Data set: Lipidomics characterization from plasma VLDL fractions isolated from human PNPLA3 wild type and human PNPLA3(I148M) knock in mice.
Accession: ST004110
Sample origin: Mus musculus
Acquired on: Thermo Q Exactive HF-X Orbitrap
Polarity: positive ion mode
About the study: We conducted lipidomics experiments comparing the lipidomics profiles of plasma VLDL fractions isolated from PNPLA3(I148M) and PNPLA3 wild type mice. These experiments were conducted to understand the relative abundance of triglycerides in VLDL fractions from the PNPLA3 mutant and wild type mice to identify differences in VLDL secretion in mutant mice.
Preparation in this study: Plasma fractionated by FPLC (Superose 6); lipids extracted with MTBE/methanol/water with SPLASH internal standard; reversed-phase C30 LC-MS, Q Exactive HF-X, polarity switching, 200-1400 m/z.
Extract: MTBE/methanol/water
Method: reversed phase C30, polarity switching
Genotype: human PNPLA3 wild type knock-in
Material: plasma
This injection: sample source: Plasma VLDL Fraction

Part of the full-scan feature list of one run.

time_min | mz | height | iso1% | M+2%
21.19 | 207.7020 | 1.3e6 | - | -
21.20 | 829.7991 | 3.0e8 | 55 | 17
21.20 | 828.7932 | 1.9e7 | - | -
21.20 | 834.7539 | 1.7e7 | 55 | 17
21.20 | 570.5471 | 5.2e6 | 39 | 12
21.20 | 207.4449 | 2.9e6 | 20 | -
21.20 | 856.8093 | 1.8e6 | 56 | -
21.20 | 207.6957 | 1.7e6 | - | -
21.20 | 899.8313 | 1.6e6 | - | -
21.20 | 523.4718 | 1.6e6 | 33 | -
21.22 | 833.7468 | 1.3e6 | - | -
21.25 | 900.8010 | 8.2e7 | 59 | 22
21.25 | 971.8393 | 5.2e6 | 69 | 25
21.25 | 822.7551 | 4.2e6 | 60 | 21
21.25 | 905.7574 | 3.7e6 | 71 | 20
21.26 | 917.8296 | 1.4e6 | 56 | -
21.26 | 601.5186 | 1.2e6 | 46 | -
21.27 | 874.7868 | 2.2e8 | 60 | 20
21.27 | 945.8237 | 1.6e7 | 64 | 24
21.27 | 218.6916 | 2.1e6 | 22 | -
21.27 | 218.6984 | 1.5e6 | 23 | -
21.27 | 941.8297 | 1.4e6 | 86 | 49
21.27 | 218.9423 | 1.2e6 | - | -
21.29 | 879.7416 | 1.3e7 | 62 | 21
21.29 | 895.7160 | 1.5e6 | 51 | -
21.32 | 848.7711 | 3.2e7 | 57 | 17
21.32 | 926.8164 | 6.6e6 | 69 | 25
21.32 | 919.8062 | 2.0e6 | 74 | -
21.33 | 853.7264 | 2.4e6 | 66 | 20
21.41 | 704.6351 | 2.2e6 | - | -
21.44 | 862.7868 | 2.6e6 | 64 | 18
21.47 | 225.0959 | 2.8e6 | - | -
21.47 | 950.8182 | 2.3e6 | 63 | -
21.51 | 924.8023 | 1.6e6 | 62 | -
21.53 | 888.8024 | 2.6e6 | 58 | 21
21.56 | 952.8326 | 1.5e6 | 74 | -
21.58 | 369.3516 | 2.0e7 | 29 | 4
21.58 | 688.6034 | 1.7e7 | 51 | 14
21.58 | 239.1115 | 5.4e6 | - | -
21.62 | 973.8550 | 2.7e6 | 69 | 26
21.63 | 902.8178 | 4.1e7 | 63 | 21
21.63 | 926.8181 | 7.9e6 | 67 | -
21.63 | 907.7730 | 2.9e6 | 57 | 17
21.66 | 876.8023 | 1.4e8 | 61 | 19
21.66 | 947.8392 | 9.1e6 | 64 | 22
21.66 | 881.7572 | 8.5e6 | 59 | 26
21.66 | 577.5186 | 1.3e6 | 55 | -
21.66 | 219.1955 | 1.3e6 | 18 | -
21.66 | 789.6832 | 1.2e6 | - | -
21.67 | 900.8021 | 4.0e6 | 66 | -
21.69 | 928.8320 | 7.2e6 | 68 | 25
21.69 | 855.7428 | 1.5e6 | 55 | -
21.70 | 850.7864 | 2.9e7 | 59 | 20
21.70 | 921.8220 | 2.1e6 | 58 | 21
21.75 | 369.3515 | 2.0e8 | 30 | 4
21.75 | 228.1959 | 3.9e6 | - | -
21.75 | 243.2108 | 2.2e6 | 22 | -
21.75 | 215.1797 | 1.8e6 | - | -
21.75 | 257.2263 | 1.7e6 | 25 | -
21.75 | 259.2420 | 1.4e6 | - | -
21.75 | 287.2731 | 1.4e6 | - | -
21.76 | 714.6190 | 2.5e8 | 53 | 14
21.76 | 702.6224 | 7.7e6 | - | -
21.76 | 719.5737 | 6.8e6 | 56 | 18
21.76 | 824.7704 | 5.9e6 | 64 | 18
21.76 | 322.2950 | 4.1e6 | 21 | -
21.76 | 305.2684 | 2.8e6 | 20 | -
21.76 | 697.5924 | 2.5e6 | - | -
21.76 | 785.6553 | 2.4e6 | 45 | 14
21.76 | 984.8779 | 1.9e6 | - | -
21.76 | 698.5961 | 1.8e6 | - | -
21.76 | 391.2838 | 1.7e6 | - | -
21.76 | 699.6031 | 1.6e6 | - | -
21.76 | 350.3262 | 1.5e6 | - | -
21.76 | 702.6518 | 1.2e6 | - | -
21.77 | 681.6509 | 5.0e6 | 47 | -
21.85 | 245.1245 | 4.7e6 | - | -
21.85 | 231.1089 | 4.3e6 | - | -
21.85 | 707.6070 | 1.6e6 | 55 | -
21.85 | 327.2505 | 1.5e6 | 18 | -
21.88 | 664.6035 | 6.8e6 | 50 | 14
21.88 | 890.8181 | 2.3e6 | 65 | 19
21.91 | 728.6347 | 8.1e6 | 57 | 15
21.91 | 383.3672 | 6.0e6 | 29 | 6
21.92 | 944.8652 | 1.3e6 | 63 | -
21.92 | 864.8020 | 1.2e6 | 80 | 29
21.97 | 695.5738 | 8.1e6 | 48 | 14
21.98 | 369.4024 | 1.2e6 | - | -
21.99 | 690.6188 | 5.1e8 | 52 | 14
21.99 | 673.5923 | 8.5e6 | 52 | 13
21.99 | 257.2262 | 8.1e6 | 24 | -
21.99 | 203.1795 | 3.7e6 | 19 | -
21.99 | 233.2263 | 3.7e6 | 15 | -
21.99 | 761.6555 | 3.2e6 | 61 | 23
21.99 | 217.1950 | 3.1e6 | 16 | -
21.99 | 1041.9366 | 2.1e6 | 72 | 44
21.99 | 261.2575 | 2.0e6 | - | -
21.99 | 386.3777 | 1.9e6 | 30 | -
21.99 | 305.2471 | 1.9e6 | - | -
21.99 | 313.2885 | 1.7e6 | - | -
21.99 | 205.1950 | 1.6e6 | - | -
21.99 | 245.2262 | 1.6e6 | - | -
21.99 | 221.2263 | 1.3e6 | - | -
21.99 | 285.2573 | 1.3e6 | - | -
22.01 | 369.3515 | 7.8e8 | 30 | 4
22.01 | 243.2107 | 1.1e7 | 18 | -
22.01 | 259.2418 | 5.7e6 | 22 | -
22.01 | 287.2731 | 5.0e6 | 26 | -
22.01 | 215.1795 | 4.8e6 | 20 | -
22.01 | 229.1949 | 4.1e6 | 19 | -
22.01 | 247.2418 | 3.8e6 | - | -
22.01 | 273.2575 | 3.7e6 | 22 | -
22.01 | 219.2107 | 3.5e6 | 16 | -
22.01 | 201.1638 | 3.0e6 | 22 | -
22.01 | 663.4538 | 2.2e6 | - | -
22.01 | 410.3477 | 2.1e6 | 28 | -
22.01 | 248.2453 | 1.4e6 | - | -
22.02 | 422.3414 | 4.7e6 | 31 | -
22.02 | 391.2839 | 1.7e6 | - | -
22.04 | 685.6246 | 8.5e6 | 53 | -
22.04 | 742.6505 | 2.5e6 | 59 | -
22.05 | 701.6196 | 1.4e7 | - | -
22.05 | 397.3829 | 1.8e6 | - | -
22.07 | 657.5934 | 1.8e6 | - | -
22.10 | 904.8336 | 9.4e6 | 64 | 21
22.10 | 716.6343 | 6.3e6 | 49 | -
22.14 | 704.6347 | 2.1e7 | 54 | 14
22.16 | 383.3672 | 3.2e7 | 30 | 4
22.16 | 878.8180 | 9.4e6 | 62 | 18
22.16 | 930.8486 | 2.3e6 | 64 | 22
22.18 | 910.8249 | 1.2e6 | 69 | -
22.21 | 852.8021 | 3.2e6 | 63 | 19
22.21 | 327.2504 | 1.5e6 | 20 | -
22.23 | 707.6067 | 1.6e6 | 50 | 10
22.23 | 305.2472 | 1.5e6 | 23 | -
22.23 | 343.1726 | 1.3e6 | - | -
22.24 | 271.1515 | 1.9e6 | - | -
22.26 | 239.1115 | 5.0e6 | - | -
22.27 | 397.3829 | 1.7e7 | 35 | 5
22.27 | 718.6501 | 1.3e7 | 54 | 14
22.32 | 640.6034 | 6.9e6 | 43 | 12
22.33 | 349.2947 | 2.1e6 | - | -
22.33 | 665.6557 | 2.0e6 | - | -
22.35 | 671.5739 | 4.0e6 | 57 | -
22.35 | 203.1795 | 3.8e6 | 18 | -
22.35 | 233.2263 | 2.7e6 | 25 | -
22.36 | 369.3515 | 7.0e8 | 30 | 4
22.36 | 666.6187 | 3.5e8 | 50 | 13
22.36 | 243.2107 | 8.1e6 | 23 | -
22.36 | 1017.9367 | 5.6e6 | 80 | 34
22.36 | 259.2419 | 4.3e6 | 20 | -
22.36 | 229.1949 | 3.2e6 | 20 | -
22.36 | 247.2419 | 3.1e6 | - | -
22.36 | 649.5922 | 2.3e6 | 57 | -
22.36 | 737.6557 | 2.3e6 | 63 | 20
22.36 | 261.2575 | 1.7e6 | - | -
22.36 | 313.2887 | 1.6e6 | - | -
22.36 | 205.1950 | 1.4e6 | - | -
22.36 | 221.2263 | 1.2e6 | - | -
22.38 | 257.2262 | 6.1e6 | 22 | -
22.38 | 287.2731 | 4.5e6 | 21 | -
22.38 | 215.1795 | 4.2e6 | 17 | -
22.38 | 217.1950 | 2.9e6 | 21 | -
22.38 | 273.2574 | 2.7e6 | 24 | -
22.38 | 219.2107 | 2.4e6 | - | -
22.38 | 438.3791 | 2.4e6 | - | -
22.38 | 201.1638 | 2.1e6 | 24 | -
22.38 | 386.3775 | 1.9e6 | - | -
22.38 | 245.2263 | 1.3e6 | - | -
22.40 | 692.6342 | 2.9e7 | 54 | 14
22.40 | 422.3414 | 5.0e6 | 35 | -
22.40 | 663.4539 | 2.5e6 | - | -
22.40 | 680.4807 | 1.6e6 | - | -
22.40 | 436.3575 | 1.4e6 | - | -
22.42 | 391.2838 | 2.1e6 | - | -
22.42 | 888.8375 | 1.3e6 | 66 | -
22.46 | 862.8231 | 2.1e6 | 62 | 18
22.48 | 932.8650 | 1.3e6 | 73 | 29
22.51 | 383.3672 | 2.1e7 | 30 | 5
22.51 | 680.6348 | 1.0e7 | - | -
22.55 | 906.8494 | 1.8e6 | 73 | 22
22.57 | 245.1245 | 4.3e6 | - | -
22.60 | 694.6508 | 4.1e6 | 49 | 14
22.61 | 397.3831 | 7.9e6 | 34 | 4
22.61 | 267.1063 | 5.5e6 | - | -
22.64 | 880.8338 | 1.2e6 | 67 | 21
22.69 | 271.1515 | 2.1e6 | - | -
22.70 | 723.6019 | 9.1e6 | 49 | 13
22.70 | 707.6069 | 2.8e6 | 47 | 12
22.70 | 343.1727 | 1.9e6 | 17 | -
22.70 | 408.3086 | 1.3e6 | - | -
22.72 | 327.2505 | 2.5e6 | 16 | -
22.78 | 338.3416 | 4.5e6 | - | -
22.78 | 366.3214 | 3.2e6 | - | -
22.79 | 864.8387 | 1.7e6 | 67 | 23
22.81 | 675.6783 | 3.6e7 | 49 | 13
22.81 | 1026.9964 | 3.5e6 | 79 | 32
22.81 | 203.1795 | 1.3e6 | 25 | -
22.82 | 369.3516 | 2.9e8 | 30 | 4
22.82 | 243.2108 | 3.0e6 | 20 | -
22.82 | 257.2264 | 2.3e6 | 24 | -
22.82 | 674.6723 | 2.3e6 | - | -
22.82 | 287.2732 | 1.7e6 | 29 | 10
22.82 | 215.1796 | 1.7e6 | 20 | -
22.82 | 386.3776 | 1.3e6 | 32 | -
22.82 | 247.2420 | 1.2e6 | 27 | -
22.83 | 668.6346 | 3.1e7 | 53 | 13
22.83 | 1019.9528 | 3.0e6 | 90 | 38
22.83 | 391.2840 | 2.0e6 | - | -
22.83 | 663.4542 | 2.0e6 | 51 | 16
22.83 | 259.2419 | 1.5e6 | - | -
22.83 | 339.3451 | 1.2e6 | - | -
22.85 | 422.3416 | 4.5e6 | 34 | 6
22.85 | 680.4807 | 1.4e6 | - | -
22.86 | 681.6511 | 4.7e6 | - | -
22.86 | 394.3498 | 2.1e6 | - | -
22.89 | 890.8547 | 1.8e6 | 63 | 22
22.97 | 327.2505 | 2.3e6 | - | -
23.00 | 383.3673 | 2.6e6 | 34 | 5
23.04 | 391.2841 | 1.5e6 | - | -
23.06 | 369.3517 | 8.1e7 | 30 | 4
23.06 | 642.6192 | 4.5e6 | 42 | 12
23.09 | 397.3830 | 1.3e6 | 29 | -
23.26 | 892.8700 | 1.7e6 | 59 | 21
23.62 | 253.0907 | 5.4e6 | - | -
23.67 | 408.3085 | 1.5e6 | - | -
23.81 | 687.6345 | 1.5e6 | - | -
23.87 | 343.1727 | 2.2e6 | - | -
24.01 | 704.6356 | 2.6e6 | - | -
24.10 | 724.6050 | 5.6e6 | - | -
24.33 | 1005.8577 | 1.6e6 | - | -
24.47 | 205.1296 | 1.6e6 | - | -
24.67 | 703.6314 | 6.1e6 | - | -
24.95 | 271.1515 | 2.5e6 | - | -
25.08 | 707.6066 | 4.2e6 | - | -
25.09 | 725.6083 | 1.5e6 | - | -
25.15 | 723.6018 | 1.1e7 | - | -
25.15 | 708.6099 | 2.1e6 | - | -
25.28 | 327.2504 | 3.5e6 | 19 | -
25.30 | 225.0958 | 5.3e6 | - | -
25.30 | 303.1175 | 1.6e6 | - | -
25.30 | 202.1299 | 1.5e6 | - | -
25.31 | 371.2768 | 1.6e6 | 19 | -
25.33 | 239.1114 | 1.9e7 | 7 | -
25.33 | 203.1139 | 6.5e6 | 8 | -
25.33 | 209.1019 | 4.8e6 | 9 | -
25.33 | 253.1658 | 4.2e6 | 12 | -
25.33 | 208.1194 | 1.4e6 | - | -
25.33 | 215.1503 | 1.3e6 | - | -
25.33 | 206.1037 | 1.2e6 | - | -
25.34 | 217.1296 | 1.6e7 | 9 | -
25.34 | 201.1346 | 6.4e6 | 10 | -
25.34 | 239.1501 | 4.9e6 | 10 | -
25.34 | 213.1346 | 2.3e6 | - | -
25.34 | 273.1668 | 1.7e6 | - | -
25.34 | 229.1296 | 1.4e6 | - | -
25.36 | 225.1347 | 9.0e6 | 11 | -
25.36 | 205.1448 | 3.0e6 | 13 | 15
25.36 | 315.1773 | 2.1e6 | - | -
25.36 | 331.1723 | 2.1e6 | - | -
25.36 | 223.1184 | 1.9e6 | - | -
25.36 | 227.1502 | 1.6e6 | - | -
25.36 | 353.1543 | 1.2e6 | - | -
25.36 | 255.0853 | 1.2e6 | - | -
25.36 | 241.1659 | 1.2e6 | - | -
25.37 | 211.1192 | 7.2e6 | 11 | -
25.37 | 237.1710 | 6.5e6 | 12 | -
25.37 | 226.9514 | 3.1e6 | - | -
25.37 | 209.1398 | 2.9e6 | 12 | 10
25.37 | 345.1880 | 1.5e6 | - | -
25.39 | 211.1553 | 4.3e7 | 11 | -
25.39 | 223.1917 | 5.0e6 | 12 | -
25.39 | 223.1554 | 4.5e6 | 11 | -
25.39 | 341.1931 | 4.1e6 | 10 | -
25.39 | 339.1774 | 3.1e6 | 9 | -
25.39 | 207.1605 | 2.6e6 | 11 | 12
25.39 | 325.1615 | 2.6e6 | - | -
25.39 | 353.1930 | 2.4e6 | - | -
25.39 | 251.1865 | 2.4e6 | 13 | -
25.39 | 251.1502 | 2.3e6 | 11 | 13
25.39 | 235.1553 | 2.2e6 | - | -
25.39 | 299.1824 | 2.1e6 | 12 | 13
25.39 | 311.1823 | 2.0e6 | 11 | -
25.39 | 281.1719 | 1.9e6 | - | -
25.39 | 327.1773 | 1.6e6 | - | -
25.39 | 323.1824 | 1.5e6 | - | -
25.39 | 337.2343 | 1.4e6 | - | -
25.39 | 325.1980 | 1.4e6 | - | -
25.39 | 254.1611 | 1.3e6 | - | -
25.39 | 253.2022 | 1.3e6 | - | -
25.39 | 337.1602 | 1.2e6 | - | -
25.39 | 237.1346 | 1.2e6 | - | -
25.40 | 221.1397 | 3.2e6 | 10 | -
25.40 | 252.1443 | 2.4e6 | 12 | -
25.40 | 207.1242 | 2.2e6 | - | -
25.40 | 238.1663 | 1.5e6 | - | -
25.40 | 339.2138 | 1.4e6 | - | -
25.40 | 365.2407 | 1.4e6 | - | -
25.40 | 240.1454 | 1.3e6 | - | -
25.41 | 209.1761 | 4.5e7 | 12 | -
25.41 | 323.2187 | 1.6e6 | 14 | -
25.41 | 230.1237 | 1.4e6 | - | -
25.46 | 243.1564 | 2.0e6 | - | -
25.47 | 239.1866 | 1.2e7 | 14 | -
25.47 | 255.2178 | 3.0e6 | 12 | -
25.47 | 235.1302 | 2.3e6 | 11 | -
25.47 | 267.1927 | 1.8e6 | - | -
25.47 | 333.2394 | 1.4e6 | 14 | -
25.49 | 297.2032 | 1.6e6 | 12 | 13
25.55 | 241.2022 | 4.7e6 | 14 | -
25.56 | 225.1710 | 6.3e7 | 12 | -
25.61 | 227.1865 | 1.8e6 | 13 | -
25.65 | 227.1614 | 1.2e6 | 10 | -
25.67 | 245.1720 | 2.8e6 | - | -
25.71 | 227.0703 | 2.0e6 | - | -
25.77 | 211.1167 | 7.1e6 | 8 | -
25.77 | 208.0395 | 1.4e6 | 10 | -
